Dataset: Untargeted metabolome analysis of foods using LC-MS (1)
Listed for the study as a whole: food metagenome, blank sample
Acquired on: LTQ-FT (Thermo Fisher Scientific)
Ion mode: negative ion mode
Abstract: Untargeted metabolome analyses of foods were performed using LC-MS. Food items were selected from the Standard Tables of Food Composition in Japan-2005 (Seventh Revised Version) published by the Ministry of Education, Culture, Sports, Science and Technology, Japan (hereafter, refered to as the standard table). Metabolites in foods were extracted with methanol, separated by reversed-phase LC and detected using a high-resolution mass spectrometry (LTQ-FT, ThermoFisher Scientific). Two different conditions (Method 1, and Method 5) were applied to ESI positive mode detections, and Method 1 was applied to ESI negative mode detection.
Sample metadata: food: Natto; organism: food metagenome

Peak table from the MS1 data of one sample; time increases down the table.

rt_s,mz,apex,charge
2132,1147.577,1.9e5,1
2132,553.263,1.7e5,-
2132,857.501,1.4e5,1
2132,789.193,6.9e4,-
2132,552.438,6.3e4,-
2134,1168.661,2.4e5,1
2134,1052.566,1.3e5,1
2134,843.485,1.0e5,-
2134,861.289,8.0e4,1
2134,985.560,7.2e4,1
2134,674.362,6.2e4,-
2135,1098.497,1.2e5,1
2135,1112.623,8.8e4,1
2135,613.844,8.3e4,-
2135,789.223,6.3e4,-
2137,914.559,1.5e5,1
2137,988.514,8.3e4,1
2137,1102.555,5.7e4,1
2139,1035.429,2.7e5,1
2139,415.257,1.4e5,1
2139,946.491,6.1e4,1
2140,757.384,7.0e4,1
2142,847.448,1.4e5,-
2142,970.440,7.7e4,1
2142,683.373,7.1e4,1
2142,613.826,6.8e4,-
2142,645.311,6.1e4,-
2144,755.431,2.0e5,1
2144,697.335,7.1e4,1
2144,789.243,6.7e4,-
2144,590.214,6.1e4,-
2144,796.320,5.9e4,-
2146,741.415,2.3e5,1
2146,1075.446,1.1e5,1
2146,357.215,9.4e4,-
2146,690.569,8.2e4,-
2146,517.720,6.4e4,-
2147,783.453,9.8e4,-
2147,723.332,7.4e4,1
2147,850.360,6.3e4,1
2149,286.177,1.4e5,-
2149,744.379,8.5e4,-
2149,769.374,8.4e4,1
2149,529.263,6.3e4,-
2149,429.236,6.0e4,-
2150,716.347,9.4e4,-
2150,670.324,7.2e4,-
2150,848.452,6.0e4,1
2150,822.862,6.0e4,2
2152,1098.498,1.2e5,1
2155,1102.471,1.8e5,1
2155,431.120,1.8e5,1
2155,798.390,1.7e5,1
2155,613.852,8.3e4,-
2155,690.580,8.2e4,-
2155,679.295,7.5e4,1
2155,316.188,5.8e4,-
2156,375.168,6.2e4,1
2156,658.305,6.1e4,1
2158,1035.429,2.5e5,1
2158,644.326,2.5e5,1
2158,486.257,2.2e5,1
2158,698.410,1.2e5,1
2158,613.836,7.2e4,-
2158,1100.419,7.1e4,1
2159,688.316,2.1e5,1
2159,861.289,7.9e4,-
2159,497.262,7.2e4,1
2159,445.231,5.6e4,-
2161,736.316,1.3e5,1
2161,479.215,9.9e4,-
2163,603.254,2.8e5,1
2163,639.157,2.3e5,-
2163,615.300,2.3e5,1
2163,401.204,1.5e5,1
2163,846.369,1.1e5,1
2163,613.861,8.2e4,-
2163,344.183,7.9e4,-
2163,471.283,7.5e4,1
2164,443.251,2.9e5,1
2164,631.295,1.2e5,1
2164,690.590,8.4e4,-
2164,681.394,7.9e4,1
2164,530.284,6.3e4,1
2166,585.326,1.7e5,1
2166,300.193,1.5e5,-
2166,900.340,1.2e5,1
2166,263.140,1.1e5,1
2166,626.352,1.1e5,-
2166,448.192,7.7e4,-
2168,1048.461,1.2e5,1
2168,895.406,5.9e4,1
2169,610.336,1.3e5,1
2169,613.838,6.7e4,-
2169,571.237,5.8e4,1
2171,447.189,3.0e5,-
2171,390.204,8.4e4,1
2171,1075.444,7.9e4,-
2172,987.372,2.2e5,1
2172,748.316,6.9e4,-
2174,798.390,1.3e5,-
2174,690.605,7.6e4,-
2174,613.873,6.6e4,-
2174,390.167,6.4e4,1
2176,553.336,2.8e5,1
2176,974.413,2.7e5,1
2176,332.125,9.0e4,1
2176,358.199,7.3e4,-
2176,612.337,6.5e4,-
2177,702.332,1.1e5,1
2179,1225.647,1.6e5,1
2179,1096.602,6.7e4,1
2180,1288.585,8.7e4,-
2180,745.389,7.3e4,-
2180,631.345,6.2e4,1
2180,1433.660,5.9e4,-
2182,535.252,3.1e5,1
2182,947.416,2.8e5,-
2182,773.405,1.2e5,1
2183,783.390,1.5e5,-
2183,670.342,1.4e5,1
2183,640.160,6.6e4,-
2185,355.067,2.3e5,1
2185,1134.582,1.8e5,1
2185,853.359,1.7e5,1
2185,488.354,1.4e5,1
2187,1091.459,9.9e4,1
2187,1024.438,9.5e4,1
2187,461.241,5.9e4,-
2187,529.263,5.9e4,-
2188,569.331,2.4e5,1
2188,479.215,1.1e5,1
2188,399.262,9.8e4,-
2188,736.316,9.2e4,1
2190,803.380,3.0e5,1
2190,534.294,2.7e5,1
2190,772.337,1.7e5,1
2190,634.284,1.3e5,1
2190,330.204,1.1e5,-
2190,1048.462,1.0e5,-
2190,574.383,8.8e4,1
2190,549.220,7.5e4,1
2190,447.152,6.4e4,1
2190,643.440,6.3e4,1
2192,599.341,2.2e5,1
2192,1048.535,1.7e5,1
2192,604.238,1.1e5,-
2192,674.316,9.1e4,1
2192,629.326,8.9e4,1
2192,613.842,8.7e4,-
2192,1047.565,8.7e4,1
2192,1139.391,8.0e4,1
2192,1289.591,5.7e4,-
2193,590.368,1.9e5,1
2193,1121.465,1.2e5,1
2193,690.566,9.0e4,-
2193,544.263,7.9e4,-
2193,555.315,7.7e4,-
2193,789.227,6.9e4,-
2195,643.331,1.4e5,-
2195,552.460,5.9e4,-
2195,762.335,5.9e4,1
2196,571.238,1.8e5,1
2196,449.241,1.1e5,1
2196,470.299,7.8e4,1
2196,562.076,7.4e4,-
2196,618.253,6.8e4,1
2198,332.162,1.3e5,1
2198,640.368,1.2e5,1
2198,773.405,1.1e5,-
2200,783.390,2.0e5,1
2200,601.321,7.6e4,1
2200,808.422,6.1e4,-
2200,385.246,5.8e4,-
2201,627.336,1.1e5,1
2201,613.826,8.6e4,-
2201,789.201,6.3e4,-
2203,820.331,9.0e4,-
2203,415.220,7.4e4,-
2203,1009.440,7.1e4,1
2204,541.300,1.5e5,1
2204,860.369,1.1e5,1
2204,562.219,1.0e5,1
2204,625.320,8.8e4,1
2204,613.859,8.0e4,-
2204,847.353,6.6e4,-
2206,569.115,1.6e5,1
2206,688.232,8.0e4,1
2206,603.279,7.8e4,-
2209,758.370,5.6e4,-
2210,759.390,1.8e5,1
2210,429.272,1.5e5,1
2210,358.199,8.6e4,1
2210,388.170,6.5e4,-
2212,784.374,2.4e5,1
2212,933.506,6.9e4,1
2212,1289.566,6.5e4,1
2213,892.443,5.9e4,1
2213,789.210,5.7e4,-
2215,701.348,1.5e5,1
2215,690.559,9.0e4,-
2215,613.834,8.7e4,-
2215,789.200,6.5e4,-
2215,552.450,5.7e4,-
2216,645.274,9.3e4,1
2216,613.321,6.2e4,-
2218,1093.472,7.5e4,-
2218,676.295,6.6e4,1
2219,401.241,9.3e4,-
2219,619.310,8.2e4,1
2219,1023.502,6.7e4,1
2221,1286.454,1.0e5,1
2221,1077.525,9.8e4,1
2221,1231.585,9.2e4,-
2221,992.424,7.9e4,1
2223,869.402,1.2e5,-
2223,571.238,1.0e5,1
2223,543.304,7.2e4,1
2223,748.328,6.9e4,-
2223,1116.514,6.5e4,-
2224,461.205,2.7e5,1
2224,769.374,1.7e5,1
2224,456.283,1.3e5,1
2224,690.571,8.7e4,-
2224,613.844,8.2e4,2
2224,789.225,6.8e4,-
2226,355.067,1.5e5,1
2226,500.273,1.2e5,1
2226,539.105,9.8e4,1
2227,565.237,9.8e4,-
2227,752.348,8.2e4,1
2227,645.311,7.6e4,-
2227,801.401,7.5e4,-
2227,613.831,7.4e4,-
2229,1285.450,1.8e5,-
2229,570.279,1.2e5,1
2229,552.471,6.2e4,-
2231,406.199,1.2e5,1
2231,666.253,8.9e4,1
2231,514.289,8.7e4,-
2232,973.429,1.9e5,-
2232,789.346,1.4e5,-
2232,831.461,1.3e5,1
2232,1031.492,1.2e5,1
2232,357.215,1.0e5,-
2232,714.332,1.0e5,1
2232,745.389,6.6e4,1
2234,397.246,3.0e5,1
2234,785.419,1.6e5,1
2234,690.610,6.5e4,-
2236,775.340,2.5e5,1
2236,902.392,1.9e5,1
2236,456.178,1.4e5,-
2237,473.262,1.9e5,1
2237,757.269,7.0e4,1
2239,1253.586,1.1e5,1
2239,536.237,1.0e5,1
2239,613.873,9.0e4,-
2239,616.281,7.4e4,-
2239,552.483,5.7e4,-
2241,677.352,1.7e5,1
2241,690.587,9.2e4,-
2241,613.858,8.5e4,-
2241,685.248,8.2e4,1
2241,623.162,7.7e4,1
2241,789.241,6.7e4,-
2241,773.406,6.7e4,1
2241,552.473,5.9e4,-
2242,1019.482,8.3e4,1
2244,827.323,1.5e5,1
2244,974.433,9.1e4,-
2244,590.368,8.3e4,1
2244,724.259,8.0e4,1
2246,350.172,1.7e5,-
2246,1120.582,1.4e5,1
2246,421.210,1.4e5,1
2246,471.283,7.9e4,-
2246,456.283,6.3e4,-
2248,600.756,2.6e5,-
2248,555.315,1.6e5,1
2248,569.115,6.2e4,1
2249,350.172,2.6e5,1
2249,565.730,1.3e5,-
2249,604.238,8.4e4,1
2251,243.171,2.9e5,-
2251,1132.466,2.4e5,1
2251,738.346,1.2e5,1
2251,509.094,1.0e5,1
2251,816.400,6.0e4,1
2251,738.395,5.7e4,-
2253,1079.504,1.4e5,1
2253,562.289,1.1e5,1
2253,1104.508,6.7e4,-
2253,594.351,6.2e4,-
2255,477.236,1.2e5,-
2255,666.253,8.9e4,-
2255,613.835,8.5e4,-
2256,796.404,2.4e5,1
2256,1099.529,1.1e5,1
2256,654.274,8.2e4,1
2258,761.408,1.7e5,1
2258,907.420,1.1e5,1
2258,479.215,8.2e4,-
2260,425.204,1.2e5,1
2261,631.345,3.0e5,1
2261,456.178,2.1e5,1
2261,1050.430,9.4e4,1
2261,1138.545,9.2e4,1
2261,424.976,6.1e4,-
2263,690.574,1.0e5,-
2263,613.846,9.9e4,-
2263,821.335,8.8e4,1
2263,789.227,7.3e4,-
2263,552.463,7.2e4,-
2263,1251.525,6.7e4,1
2265,556.299,1.2e5,-
2265,827.322,1.1e5,-
2268,601.248,1.1e5,2
2268,738.405,1.1e5,1
2268,604.238,8.2e4,-
2270,721.450,2.1e5,1
2270,659.340,1.7e5,1
2270,501.221,1.1e5,-
2270,601.321,8.8e4,1
2270,690.597,8.1e4,-
2270,613.866,8.0e4,-
2270,691.415,7.0e4,1
2270,789.252,6.4e4,-
2270,629.315,5.8e4,-
2272,1100.601,2.5e5,1
2272,885.422,1.1e5,1
2273,597.362,1.2e5,1
2273,969.456,7.2e4,1
2273,320.162,6.6e4,-
2275,712.353,7.3e4,1
2275,697.390,6.5e4,-
2276,570.221,2.3e5,1
2276,724.316,1.8e5,1
2276,845.370,1.4e5,1
2276,1339.691,1.0e5,1
2276,872.438,8.8e4,1
2276,880.480,8.3e4,-
2276,665.315,7.0e4,1
2276,670.342,6.8e4,-
2276,371.230,6.2e4,-
2278,736.316,2.9e5,1
2278,841.396,1.1e5,1
2278,1203.502,8.7e4,1
2278,840.415,7.7e4,1
2278,810.381,7.0e4,1
2278,945.419,6.0e4,1
2280,909.434,2.1e5,1
2280,780.390,7.8e4,1
2281,771.353,1.3e5,1
2283,1024.534,7.2e4,1
2285,1120.581,2.4e5,1
2285,881.318,2.0e5,1
2285,750.332,1.3e5,1
2285,702.332,1.3e5,1
2285,944.460,8.4e4,-
2286,690.547,8.9e4,-
2286,613.819,8.8e4,-
2286,330.204,7.7e4,-
2286,789.196,6.8e4,-
2286,552.439,5.8e4,-
2288,623.162,1.1e5,1
2288,313.057,7.0e4,-
2289,629.826,2.2e5,-
2289,443.251,1.8e5,1
2289,778.380,1.5e5,1
2291,665.279,1.2e5,-
2291,998.482,5.8e4,1
2292,929.363,2.0e5,1
2294,429.236,1.3e5,1
2294,1075.446,1.2e5,1
2294,456.283,7.3e4,1
2295,778.882,9.3e4,-
2295,842.428,6.3e4,-
2295,552.456,5.7e4,-
2297,526.325,1.5e5,1
2297,389.182,1.0e5,1
2297,843.448,7.3e4,1
2297,785.384,6.7e4,1
2299,357.215,1.3e5,1
2299,614.109,9.9e4,1
2300,785.215,1.8e5,-
2300,694.288,6.8e4,-
2300,613.848,6.5e4,-
2300,536.288,5.9e4,-
2302,884.325,2.0e5,1
2302,225.113,9.6e4,-
2302,724.316,7.8e4,-
2304,968.545,2.9e5,1
2304,773.264,2.5e5,1
2304,527.309,7.3e4,-
2304,613.819,6.7e4,-
2304,1185.583,6.4e4,1
2304,552.444,5.8e4,-
2305,657.347,1.3e5,-
2305,968.473,1.1e5,-
